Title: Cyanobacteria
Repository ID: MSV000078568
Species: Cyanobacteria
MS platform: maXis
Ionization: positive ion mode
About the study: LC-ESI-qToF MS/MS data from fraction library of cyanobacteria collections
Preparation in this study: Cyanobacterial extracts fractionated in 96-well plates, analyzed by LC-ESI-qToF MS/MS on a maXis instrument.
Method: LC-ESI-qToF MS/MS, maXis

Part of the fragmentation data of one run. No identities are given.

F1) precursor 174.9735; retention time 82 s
Peak m/z,Rel. Int.
174.973,204
158.006,98
156.962,124
147.005,150
146.005,452
137.994,98
137.002,191
136.945,93
135.007,107
125.013,111
120.002,102
117.005,117
116.004,1000
108.001,106
107.000,667
100.072,128
98.993,94
97.994,296

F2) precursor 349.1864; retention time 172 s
Peak m/z,Rel. Int.
349.183,1000
347.196,54
338.217,61
334.130,56
333.108,64
330.035,53
329.096,59
313.131,58
298.065,56
271.116,62
271.075,62
252.721,56
223.069,63
213.964,61
200.970,52
153.021,54
150.096,57
116.965,58

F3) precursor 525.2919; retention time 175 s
Peak m/z,Rel. Int.
525.286,1000
523.275,118
504.074,77
444.433,81
394.163,108
391.068,75
367.107,75
366.874,79
341.173,75
287.994,82
271.137,104
268.085,82
262.135,103
253.142,115
241.020,98
197.156,75
163.040,89
133.087,79

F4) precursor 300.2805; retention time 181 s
Peak m/z,Rel. Int.
300.279,1000
298.136,45
276.201,34
263.731,72
244.216,52
241.079,26
236.141,29
235.164,33
224.099,28
210.158,61
209.152,32
205.133,27
179.959,27
172.130,36
171.126,28
167.073,29
140.141,88
111.118,30

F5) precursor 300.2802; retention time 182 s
Peak m/z,Rel. Int.
300.278,1000
281.135,54
260.091,50
246.061,53
242.097,51
235.165,118
230.124,46
222.015,46
221.072,51
219.099,75
210.158,44
198.088,46
197.085,43
184.960,43
171.123,49
162.972,43
140.170,45
140.142,73

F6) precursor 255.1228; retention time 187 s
Peak m/z,Rel. Int.
255.119,1000
253.142,330
253.103,73
253.024,42
224.090,41
222.009,37
207.106,41
198.080,40
197.973,49
196.958,48
190.010,38
185.117,42
165.131,46
155.116,45
155.020,38
153.049,53
110.028,35
98.062,40

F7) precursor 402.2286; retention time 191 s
Peak m/z,Rel. Int.
402.227,1000
400.146,102
379.164,134
357.143,95
324.100,80
317.165,83
303.107,91
292.106,89
291.209,80
289.157,169
288.159,317
263.097,108
250.052,111
233.087,78
230.043,85
204.109,82
202.106,91
162.076,85

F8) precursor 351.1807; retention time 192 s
Peak m/z,Rel. Int.
351.180,1000
349.194,95
349.130,91
349.045,122
334.080,79
329.707,103
316.379,83
297.128,101
285.168,85
261.144,82
255.118,157
254.081,87
242.088,80
237.146,77
229.118,80
205.135,276
196.038,91
172.086,80

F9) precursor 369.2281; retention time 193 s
Peak m/z,Rel. Int.
369.224,1000
367.328,59
367.246,67
367.176,237
367.132,118
364.849,69
340.696,94
301.017,100
297.110,86
289.094,75
275.196,71
191.075,102
185.117,92
165.126,80
141.074,106
139.051,88
103.052,92

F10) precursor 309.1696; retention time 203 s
Peak m/z,Rel. Int.
309.167,1000
307.182,111
307.148,234
307.111,134
301.259,80
281.105,78
272.979,104
254.049,81
250.149,93
250.067,96
228.951,85
206.189,80
200.093,86
199.078,77
197.945,78
195.096,121
189.064,83
179.115,81

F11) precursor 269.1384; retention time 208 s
Peak m/z,Rel. Int.
269.136,1000
267.153,77
267.123,161
267.079,60
250.191,60
235.173,64
225.107,60
193.128,67
193.067,64
168.982,70
161.065,65
155.066,58
153.815,112
139.073,61
128.012,71
125.986,58
97.064,81
95.088,64

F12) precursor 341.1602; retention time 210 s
Peak m/z,Rel. Int.
341.159,1000
339.212,32
339.176,62
339.135,14
338.236,15
303.786,14
301.097,16
299.025,12
241.103,43
237.108,102
227.088,47
223.097,37
199.081,13
169.024,11
157.044,16
137.056,12
117.073,15
109.028,12
